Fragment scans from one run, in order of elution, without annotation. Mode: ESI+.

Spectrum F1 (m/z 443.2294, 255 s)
<mzs>72.0847 84.0845 117.0384 120.0850 136.0823 137.0658 141.1082 145.0337 145.1092 146.0349 147.0511 149.0655 159.0968 171.1168 177.0590 178.0629 180.1046 181.1012 229.1637 249.1289 250.1471 259.0861 265.1613 267.1729 268.1790 300.1439 316.1073 441.2502</mzs>
<intensities>4 3 5 10 3 10 4 38 3 4 3 4 7 3 100 14 3 6 4 3 19 3 4 21 5 4 3 4</intensities>

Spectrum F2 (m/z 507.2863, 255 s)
<mzs>85.0343 86.1027 116.0761 119.0904 120.0857 121.1060 123.0858 126.0272 137.1022 144.1068 162.1158 175.1527 180.1087 185.1369 203.1471 204.0917 215.1436 221.1569 222.1606 229.1597 263.1424 323.1879 328.1643 346.1691 381.2776 382.2620 383.2656 435.2590</mzs>
<intensities>17 18 9 10 42 7 6 45 11 16 7 16 6 18 27 7 7 51 10 8 8 8 6 10 17 100 26 20</intensities>

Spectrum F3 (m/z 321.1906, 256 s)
<mzs>83.0915 93.0767 105.0736 108.0860 110.0761 126.0968 131.0890 132.0886 133.1068 134.0644 134.1005 135.0725 136.0801 148.0814 149.0890 150.0959 151.0813 161.1365 166.0902 168.1061 169.1080 178.0915 194.0853 196.1022 233.1699 261.1637 275.1736 293.1912</mzs>
<intensities>13 10 6 60 6 37 6 6 8 8 13 8 77 25 6 100 6 6 23 64 7 25 26 25 7 9 6 7</intensities>

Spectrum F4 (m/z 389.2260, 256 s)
<mzs>84.0854 86.1023 99.0496 105.0756 120.0864 121.0873 121.1022 125.0639 135.0857 135.1203 145.1063 147.1233 161.0668 244.0523 253.0828 259.1533 283.1008 284.0912 285.1141 313.1008 317.1313 317.1966 318.1996 319.2022 326.1033 331.2184 335.2268 344.1168</mzs>
<intensities>2 5 2 1 10 1 1 2 2 3 3 2 2 2 2 2 2 1 2 1 2 100 17 2 2 2 2 4</intensities>

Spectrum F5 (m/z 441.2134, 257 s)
<mzs>117.0381 120.0839 145.0327 146.0364 149.0650 177.0589 178.0621 179.0648 248.1309 265.1580 266.1625 267.1726</mzs>
<intensities>3 1 31 5 4 100 11 1 3 8 2 1</intensities>

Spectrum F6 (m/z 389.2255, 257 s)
<mzs>86.1012 93.0748 95.0905 109.0699 109.1068 120.0858 123.1224 130.0696 131.0888 135.0876 135.1241 137.0646 149.1016 151.1150 171.1180 202.0346 214.0382 242.0308 244.0463 253.0941 257.1967 267.1046 284.1020 285.1115 317.1973 318.1990 331.2108 344.1156</mzs>
<intensities>5 4 4 6 5 8 5 9 6 4 6 4 5 4 4 6 4 6 5 4 4 4 4 13 100 21 19 7</intensities>

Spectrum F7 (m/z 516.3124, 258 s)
<mzs>86.1024 116.0761 120.0859 126.0265 147.1220 159.1228 161.1366 171.1181 173.1336 175.1487 185.1353 208.0678 211.1488 213.1654 227.1446 227.1798 229.1602 230.1625 241.1992 319.2459 320.2516 337.2562 338.2599 355.2688 437.3082 462.2711 463.2762 480.2803</mzs>
<intensities>28 11 32 100 17 16 21 18 13 10 10 21 12 15 17 10 24 11 11 22 10 75 21 26 20 78 27 24</intensities>

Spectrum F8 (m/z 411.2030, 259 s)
<mzs>117.0385 119.0542 145.0334 146.0362 147.0486 148.0525 149.0642 177.0590 178.0624 218.1213 235.1485 248.1324 265.1585</mzs>
<intensities>6 4 40 4 47 4 5 100 11 3 8 2 6</intensities>

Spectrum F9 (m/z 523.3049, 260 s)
<mzs>70.0714 86.1023 116.0758 120.0854 121.0875 130.0712 132.0854 136.0793 159.0972 166.0920 175.0906 180.1042 181.1040 183.1528 187.0874 211.1485 217.1359 229.1595 233.1686 234.1697 261.1634 263.1428 264.1454 265.1464 306.1689 358.1752 376.2272 449.2503</mzs>
<intensities>11 9 2 32 2 2 1 1 6 4 4 2 1 2 1 2 2 2 16 4 3 100 19 2 2 1 2 1</intensities>

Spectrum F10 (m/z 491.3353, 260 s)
<mzs>72.0872 86.1022 87.1053 116.0763 120.0857 121.0896 137.0619 159.0949 166.0910 184.0786 185.1689 186.1722 199.1842 200.1875 213.1637 214.1675 217.1414 219.1524 227.1793 228.1838 229.1560 233.1681 261.1646 263.1410 279.1746 280.1775 326.2462 491.3381</mzs>
<intensities>18 68 5 6 27 2 2 2 22 27 100 16 20 3 72 8 4 3 10 3 4 11 4 5 41 9 5 3</intensities>

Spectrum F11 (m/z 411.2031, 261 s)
<mzs>85.0338 116.0738 117.0393 119.0543 120.0864 123.0489 131.0761 144.1075 145.0330 146.0363 147.0179 147.0483 148.0514 149.0639 163.0796 177.0587 178.0627 218.1214 221.1563 235.1499 236.1547 237.0798 248.1366 249.1512 250.1579 265.1591 351.1842 409.2251</mzs>
<intensities>9 2 4 6 3 15 3 2 37 4 2 51 5 8 3 100 8 4 3 9 2 2 2 14 2 5 4 2</intensities>

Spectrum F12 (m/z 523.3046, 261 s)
<mzs>70.0714 86.1019 116.0767 120.0853 121.0898 130.0698 132.0841 147.0928 156.0729 159.0974 166.0909 175.0901 180.1059 183.1534 211.1503 217.1394 229.1576 233.1689 234.1732 239.1180 251.1404 257.1269 261.1621 263.1429 264.1454 265.1493 269.1524 306.1618</mzs>
<intensities>15 15 4 51 5 3 2 2 2 12 6 9 2 6 5 5 5 21 3 2 3 2 6 100 16 3 3 5</intensities>

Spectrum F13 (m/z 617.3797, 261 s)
<mzs>70.0716 86.1029 120.0863 148.0089 169.1387 196.1484 197.1329 214.1587 215.1613 224.1428 225.1283 242.1535 243.1558 263.1427 264.1460 337.2265 338.2115 355.2371 356.2398 376.2248 395.2578 462.2679 463.2734 484.2516 502.2596 520.2713 540.0104 599.3559</mzs>
<intensities>6 10 5 8 4 10 22 68 10 18 8 66 9 100 16 11 9 41 8 12 9 4 5 8 11 11 4 4</intensities>

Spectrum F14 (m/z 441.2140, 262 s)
<mzs>117.0385 145.0330 146.0361 149.0639 177.0588 178.0620 248.1308 265.1580 266.1613</mzs>
<intensities>4 33 3 4 100 12 2 9 2</intensities>

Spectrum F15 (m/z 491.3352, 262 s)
<mzs>70.0711 72.0866 86.1023 104.1117 116.0762 120.0859 121.0876 125.0055 147.1214 159.0947 166.0916 184.0772 185.1694 186.1732 199.1848 213.1649 214.1671 219.1500 227.1790 229.1599 233.1673 261.1618 263.1422 275.2027 279.1741 280.1789 293.2128 491.3420</mzs>
<intensities>6 7 65 7 16 69 7 7 6 6 18 100 78 15 23 57 13 6 10 9 20 10 12 7 31 8 9 7</intensities>

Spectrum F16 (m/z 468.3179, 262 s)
<mzs>86.1028 93.0738 110.0764 111.0804 112.0899 120.0855 125.1017 130.0698 132.0858 139.0539 156.0813 157.0839 159.0953 159.1193 175.0914 180.1057 187.0902 199.1837 227.1794 244.1673 245.1898 272.1785 277.2205 306.1649 422.3042 423.3055 424.3215 466.2914</mzs>
<intensities>12 3 59 4 2 6 3 3 3 2 100 9 9 3 7 3 2 8 5 2 3 4 2 2 17 7 2 5</intensities>

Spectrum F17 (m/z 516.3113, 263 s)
<mzs>86.1015 120.0856 126.0271 145.1062 147.1216 159.1216 161.1371 173.1360 175.1530 177.1322 185.1364 199.1504 208.0670 213.1671 229.1590 257.1547 263.1431 300.1313 309.2578 319.2456 337.2556 338.2583 355.2665 356.2693 462.2697 463.2707 480.2798 481.2837</mzs>
<intensities>6 9 100 9 11 22 16 8 6 9 6 8 14 8 13 6 5 6 7 15 45 11 21 8 30 12 20 9</intensities>

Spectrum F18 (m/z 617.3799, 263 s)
<mzs>86.1027 120.0863 148.0086 197.1315 214.1587 224.1436 242.1529 243.1509 263.1432 264.1458 337.2516 355.2354 373.1791 374.1812 395.2576 462.2674 463.2746 464.2188 464.2686 465.2281 484.2497 496.2471 497.2516 502.2602 520.2725 521.2738 538.2786 589.3045</mzs>
<intensities>13 13 24 14 51 17 42 10 85 14 10 20 100 11 23 17 14 29 10 21 29 17 11 31 33 13 11 16</intensities>

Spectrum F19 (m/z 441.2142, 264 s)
<mzs>117.0383 145.0331 146.0367 149.0641 177.0590 178.0624 248.1324 265.1580 266.1605</mzs>
<intensities>4 34 4 4 100 12 2 8 1</intensities>

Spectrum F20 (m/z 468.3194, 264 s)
<mzs>86.1018 93.0501 110.0762 111.0805 116.0752 120.0852 131.0741 145.1074 147.1207 156.0807 157.0832 159.0964 173.1321 175.0897 180.1073 199.1859 227.1804 229.1604 277.2169 301.1572 306.1640 344.1740 385.0398 420.2869 422.3041 423.3031 424.3166 466.2964</mzs>
<intensities>14 5 71 6 5 19 7 5 9 100 13 29 5 15 6 13 9 5 9 5 8 6 13 7 29 7 6 22</intensities>

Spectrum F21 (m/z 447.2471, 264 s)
<mzs>70.0715 86.1023 110.0763 116.0737 120.0853 130.0708 159.0958 159.1218 160.0958 165.0814 169.0807 197.1106 211.1475 251.1340 263.1421 264.1490 274.1306 294.2443 296.1522 297.1546 317.1923 324.1490 325.1507 360.1976 375.2021 376.2045 387.0798 421.2047</mzs>
<intensities>25 31 96 13 42 16 42 11 11 22 17 24 14 19 59 16 12 21 89 24 12 100 14 12 92 14 12 10</intensities>

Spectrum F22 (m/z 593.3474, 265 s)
<mzs>271.1471 285.1634 343.1682 344.1751 345.1786 346.1812 466.2360 467.2424 468.2514 469.2575 470.2620 591.3193</mzs>
<intensities>1 1 100 94 20 2 5 5 23 19 5 13</intensities>

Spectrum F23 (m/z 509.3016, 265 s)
<mzs>85.0344 86.1021 95.0908 120.0857 126.0266 144.1073 177.1697 180.1051 195.1804 199.1854 200.1853 240.1994 241.1870 255.1705 259.1944 260.1977 297.2097 325.1967 330.1754 331.1814 343.1707 343.2160 348.1859 383.2923 384.2769 385.1391 385.2793 507.3062</mzs>
<intensities>27 14 7 14 52 17 12 12 11 6 6 10 7 8 34 8 19 8 16 7 10 7 10 10 100 8 28 9</intensities>

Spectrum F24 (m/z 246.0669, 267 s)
<mzs>129.0751 145.0689 156.0864 159.0318 159.0852 160.0804 166.0692 172.0798 173.0871 176.0566 177.0405 182.0648 184.0799 185.0839 189.0290 194.0649 195.0690 198.0590 199.0646 200.0578 201.0405 204.0508 212.0747 213.0801 228.0510 229.0544 230.0494 231.0392</mzs>
<intensities>4 10 6 5 6 9 5 12 12 9 4 18 17 5 4 8 5 5 5 4 12 28 43 16 100 13 4 7</intensities>

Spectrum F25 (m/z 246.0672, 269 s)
<mzs>129.0740 144.0871 145.0694 154.0701 156.0844 158.0749 159.0837 160.0811 167.0763 170.0632 172.0788 173.0885 176.0569 177.0413 182.0632 184.0800 185.0873 194.0643 198.0591 201.0397 203.0475 204.0506 212.0746 213.0813 216.0506 228.0513 229.0550 231.0386</mzs>
<intensities>5 4 10 4 5 4 6 8 5 4 6 12 11 4 11 12 5 8 9 8 4 23 38 16 4 100 9 7</intensities>

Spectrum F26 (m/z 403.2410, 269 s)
<mzs>70.0707 120.0847 228.0531 246.1163 331.2117 332.2154 333.2197 348.2906</mzs>
<intensities>1 2 3 3 100 17 2 1</intensities>

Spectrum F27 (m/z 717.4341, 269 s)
<mzs>70.0715 86.1023 120.0860 199.1846 200.1887 227.1793 228.1841 229.1585 230.1628 235.1116 243.1750 245.1312 263.1085 277.1573 340.2257 341.2284 342.2063 343.2077 344.2124 348.1961 376.2245 377.2318 439.2586 461.2787 462.2798 489.2742 490.2756 586.3266</mzs>
<intensities>2 13 7 26 2 22 3 100 11 5 5 4 3 5 8 2 70 14 2 2 15 5 3 14 5 11 3 2</intensities>

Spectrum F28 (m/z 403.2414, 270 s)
<mzs>246.1187 273.1702 331.2123 332.2158 333.2171</mzs>
<intensities>1 2 100 17 2</intensities>

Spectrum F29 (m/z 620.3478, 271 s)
<mzs>86.1021 120.0857 148.0068 206.1219 207.1242 250.1469 263.1431 277.1944 278.1982 307.2052 343.1674 344.1763 373.1806 442.2720 454.2722 455.2697 464.2206 465.2236 466.2353 467.2419 468.2478 472.2841 473.2865 484.2540 520.2699 540.0095 591.3196 592.3190</mzs>
<intensities>8 11 8 100 17 7 17 88 15 9 7 7 14 8 88 31 10 9 70 44 30 71 22 10 10 9 25 8</intensities>

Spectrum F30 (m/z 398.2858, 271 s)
<mzs>72.0872 103.0799 107.0915 120.0860 121.0730 129.0718 131.0754 132.0800 135.1228 147.0838 163.0773 175.0811 187.1531 189.1163 263.0805 281.0947 331.2120 344.2621 346.2778 361.2828 364.2933 379.2512 379.3009 380.2932 381.3177 382.3140 395.2434 396.2450</mzs>
<intensities>10 21 5 6 4 4 100 9 5 5 7 5 4 5 10 5 93 10 10 6 8 7 6 5 6 4 9 11</intensities>

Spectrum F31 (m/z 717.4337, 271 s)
<mzs>70.0709 86.1017 120.0856 136.0811 159.0955 173.1339 180.1070 199.1848 201.1274 215.1425 217.1200 227.1791 229.1596 230.1621 233.1713 243.1710 261.1610 263.1430 277.1547 340.2281 341.2262 342.2054 343.2084 376.1877 376.2256 461.2789 489.2758 714.4028</mzs>
<intensities>7 22 18 8 8 6 9 41 7 9 6 23 100 17 8 13 7 12 6 22 6 51 8 7 11 10 14 10</intensities>

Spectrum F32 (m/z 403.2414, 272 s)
<mzs>273.1713 331.2122 332.2158 333.2177</mzs>
<intensities>2 100 17 2</intensities>

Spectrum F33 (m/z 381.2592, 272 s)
<mzs>59.0566 85.0726 95.0893 103.0808 105.0383 107.0903 110.0773 117.0975 119.0874 120.0874 121.1074 131.0751 132.0813 143.0908 155.0827 157.1047 175.1140 175.1513 208.0644 213.1348 223.1512 231.1403 232.1442 237.1386 315.1014 347.1295 379.2261 381.2647</mzs>
<intensities>6 6 4 36 5 7 8 5 6 6 4 100 4 7 4 5 4 5 4 8 4 7 6 5 4 5 6 13</intensities>

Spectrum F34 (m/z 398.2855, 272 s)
<mzs>72.0870 93.0745 99.0839 103.0812 105.0756 110.0758 116.0771 117.0960 120.0889 131.0753 132.0797 133.1079 135.0855 135.1213 147.1227 159.0970 171.1201 189.1189 259.2068 331.2127 344.2596 346.2785 364.2890 379.2497 381.2682 381.3105 395.2419 396.2402</mzs>
<intensities>4 3 3 17 4 4 4 8 3 100 7 3 3 3 2 4 3 3 3 70 3 4 10 3 3 4 3 4</intensities>

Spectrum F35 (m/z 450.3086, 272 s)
<mzs>70.0704 86.1017 110.0760 116.0756 120.0851 133.0329 134.0314 136.0737 137.0645 138.0665 149.0650 151.1167 156.0811 175.0435 177.0584 177.1314 229.1603 293.1531 293.2110 296.1564 308.0699 324.1495 325.1118 351.1894 404.2935 405.2936 448.2246 448.2927</mzs>
<intensities>8 9 59 8 15 35 16 12 100 13 9 12 34 25 9 9 14 12 10 22 8 9 27 9 37 17 9 8</intensities>

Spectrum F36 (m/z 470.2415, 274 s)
<mzs>86.1019 110.0755 120.0866 131.0815 137.0643 139.0548 164.0750 166.0512 180.1059 192.0714 228.0511 229.0566 256.0488 261.1265 262.1307 317.1573 325.1052 327.1362 345.1473 346.1505 347.1543 351.1840 367.1795 369.1992 467.2711 467.3088 468.2999 470.2378</mzs>
<intensities>2 2 2 1 1 1 2 1 3 2 6 1 1 16 2 2 1 1 100 23 3 1 1 1 1 2 3 2</intensities>

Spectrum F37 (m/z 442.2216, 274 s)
<mzs>72.0876 110.0754 120.0848 121.1064 137.0646 138.0665 140.1101 145.0314 177.0598 179.0748 180.0771 201.0585 206.1245 215.1475 250.1465 251.1526 256.0654 263.0742 267.1731 291.0639 297.1186 298.1096 323.0940 324.0997 422.1665 423.1683 439.1932 440.1934</mzs>
<intensities>6 9 8 6 100 7 5 12 26 8 5 16 9 6 44 13 10 5 20 13 7 8 58 13 14 5 13 6</intensities>

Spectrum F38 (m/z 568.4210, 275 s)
<mzs>70.0717 86.1025 116.0754 120.0858 170.0844 177.0609 183.1528 197.0966 199.1845 200.1870 211.1486 227.1788 228.1839 229.1582 230.1611 259.1103 261.1276 265.1585 281.1539 283.1705 293.1537 309.1472 311.1732 340.2636 342.2422 493.2993 565.3245 566.3279</mzs>
<intensities>5 13 4 3 2 2 5 2 32 5 3 29 5 100 13 5 3 2 3 3 2 2 3 3 7 4 10 6</intensities>

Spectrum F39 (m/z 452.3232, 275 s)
<mzs>86.1018 95.0661 95.0910 110.0758 112.0918 119.0891 121.1063 133.0333 137.0642 145.1062 156.0813 157.0829 159.1216 177.0582 213.1675 228.0515 229.1603 253.1979 255.2125 271.2079 327.1364 395.2959 397.3060 404.2964 406.3079 407.3083 408.3209 450.2963</mzs>
<intensities>8 7 8 100 10 5 6 8 17 8 72 8 9 10 5 6 6 14 6 7 10 6 6 7 54 15 9 24</intensities>

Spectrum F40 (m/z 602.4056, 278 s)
<mzs>70.0713 86.1021 116.0757 120.0855 199.1844 200.0957 200.1870 211.1470 227.1068 227.1795 228.0910 228.1827 251.1433 263.1424 264.1460 267.1741 269.1534 295.1693 313.1790 314.1833 323.1658 340.2617 341.1735 342.1753 376.2252 377.2286 488.2402 489.2438</mzs>
<intensities>3 9 8 6 26 14 3 3 13 31 7 5 3 100 15 2 3 7 76 11 3 2 22 3 7 2 5 2</intensities>

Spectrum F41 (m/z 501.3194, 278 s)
<mzs>86.1019 98.1017 99.1052 105.0753 110.0757 116.0755 117.0794 120.0856 132.0856 133.0905 134.1015 145.1072 147.1213 217.1745 218.1760 229.1587 243.1750 245.1685 246.1716 247.1758 273.1628 274.1677 345.1461 363.1592 386.2478 462.2688 498.3223 499.3057</mzs>
<intensities>10 32 3 2 3 21 2 5 12 2 15 2 1 53 7 10 2 100 20 2 51 12 4 3 2 2 2 2</intensities>

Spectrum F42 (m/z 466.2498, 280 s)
<mzs>86.1024 110.0755 112.0817 113.0766 120.0867 124.1159 126.1323 136.0663 159.1215 160.0833 166.0907 169.1386 172.1193 181.1378 192.1055 201.1691 209.1332 225.1640 226.1652 229.1424 253.1571 273.1689 279.1748 293.2177 317.1888 344.1502 345.1500 464.2828</mzs>
<intensities>27 8 17 7 15 13 10 11 9 16 7 26 7 54 7 7 12 100 22 8 17 16 18 11 11 8 14 11</intensities>

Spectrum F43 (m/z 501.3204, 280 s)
<mzs>86.1020 98.1010 110.0762 116.0752 120.0849 126.0267 132.0848 134.1023 145.1060 147.1218 162.0600 180.1067 208.0692 217.1740 218.1785 227.1468 228.0486 229.1592 245.1688 246.1723 273.1638 274.1649 275.2059 317.0669 318.0733 463.2740 498.3208 499.3136</mzs>
<intensities>14 27 8 28 17 10 16 21 10 9 13 8 10 57 16 7 8 12 100 19 41 10 11 31 11 7 10 8</intensities>

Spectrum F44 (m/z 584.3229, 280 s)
<mzs>70.0727 86.1026 116.0766 120.0863 147.0491 182.0861 192.0702 207.0702 227.1781 259.1117 261.1270 277.1592 279.1737 295.1682 298.1100 315.1385 323.1612 401.1901 420.2329 424.2246 425.2265 426.2398 438.2425 439.1911 452.2183 470.2318 581.3633 582.3767</mzs>
<intensities>16 27 16 100 21 34 16 16 46 83 29 21 17 70 20 24 26 21 17 56 18 17 32 18 45 56 34 17</intensities>

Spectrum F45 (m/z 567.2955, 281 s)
<mzs>86.1020 110.0770 116.0760 120.0857 133.0889 137.0650 147.0591 164.0752 180.1080 192.0688 199.1842 227.1804 229.1593 259.1107 260.1158 261.1266 262.1310 263.1358 277.1585 284.1427 305.1520 309.1993 342.2439 415.3227 473.3251 505.2471 564.3573 565.3710</mzs>
<intensities>5 3 6 7 3 6 3 3 3 9 5 5 7 19 4 100 15 3 3 3 3 3 3 2 3 3 5 15</intensities>

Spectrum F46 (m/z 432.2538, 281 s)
<mzs>86.1031 97.1073 109.1051 110.0761 118.0894 119.0916 125.1006 145.1030 146.0312 147.1198 159.1206 160.0479 161.1380 165.0948 213.1667 228.0514 229.0589 230.0669 240.1101 258.1186 276.1265 286.1100 291.1957 293.2154 304.1253 368.2281 396.2224 414.2340</mzs>
<intensities>8 8 16 12 15 9 11 9 16 10 11 10 11 10 9 100 93 13 27 15 13 11 13 14 20 15 9 26</intensities>

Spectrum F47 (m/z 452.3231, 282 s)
<mzs>83.0670 95.0663 107.0909 109.1060 110.0762 111.0783 121.1064 131.0915 133.1067 135.1218 145.0326 145.1064 156.0816 157.0859 159.1222 177.0602 180.1065 213.1665 271.2085 283.2062 292.1949 337.2166 379.2987 397.3138 406.3073 407.3080 408.3201 415.3222</mzs>
<intensities>6 10 11 7 100 7 5 5 9 5 7 8 99 6 6 14 7 8 10 6 6 7 8 11 63 22 12 5</intensities>

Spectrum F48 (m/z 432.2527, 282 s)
<mzs>95.0918 107.0886 120.0869 133.1059 137.0644 145.1069 146.0328 160.0467 162.1158 188.0385 212.1172 228.0513 229.0592 230.0630 240.1083 242.1242 253.1995 255.2115 258.1209 276.1288 291.1979 293.2143 304.1248 368.2283 397.3064 413.3114 414.2353 417.0924</mzs>
<intensities>5 6 5 6 11 6 7 10 6 7 6 100 98 11 16 7 6 6 7 9 5 9 9 5 5 8 15 6</intensities>

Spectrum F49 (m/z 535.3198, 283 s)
<mzs>85.0351 107.0907 120.0870 121.1060 126.0265 133.1042 135.1217 137.1008 144.1068 147.1219 148.0069 162.1155 213.1673 231.1777 249.1882 250.1922 333.2087 337.2561 351.2209 374.2010 409.3095 410.2938 411.2974 413.2721 462.2674 463.2780 484.2511 502.2606</mzs>
<intensities>13 4 7 11 39 5 9 8 15 10 10 5 8 9 42 7 5 8 9 6 17 100 28 5 20 7 6 6</intensities>

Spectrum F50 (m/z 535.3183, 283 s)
<mzs>85.0343 120.0857 121.1063 126.0269 133.1057 135.1211 137.0987 144.1068 147.1201 148.0094 180.1064 213.1672 221.1935 231.1782 249.1890 250.1918 264.1278 337.2537 374.2046 409.3092 410.2939 411.2974 462.2673 463.2897 464.2947 484.2512 502.2620 533.3093</mzs>
<intensities>15 17 11 39 8 7 9 17 10 20 7 9 7 10 50 7 10 9 9 14 100 27 26 34 12 10 7 9</intensities>

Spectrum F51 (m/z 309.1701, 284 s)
<mzs>83.0906 91.0606 93.0772 105.0740 107.0542 107.0923 108.0519 110.0749 117.0753 121.0711 123.0472 133.1053 135.1259 143.0814 144.0854 145.0890 147.0449 147.0833 147.1205 150.0607 155.0627 156.0720 159.1230 186.0926 217.0917 250.0918 273.0932 291.2112</mzs>
<intensities>2 3 2 1 12 2 2 2 3 1 2 1 2 3 100 11 1 1 1 1 2 1 2 2 1 1 1 1</intensities>

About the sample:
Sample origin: Mus musculus
Acquired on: impact
Preparation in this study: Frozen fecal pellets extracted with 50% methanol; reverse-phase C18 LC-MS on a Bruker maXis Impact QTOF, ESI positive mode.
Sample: material: feces; method: LC-MS C18 positive ESI, maXis Impact; treatment: uninfected control; latitude and longitude as deposited: 32.84 N, 117.26 W; health: healthy; time: day 64 post-infection; infection phase: post; extract: 50% methanol
Tags: Chagas, fecal, Trypanosoma cruzi
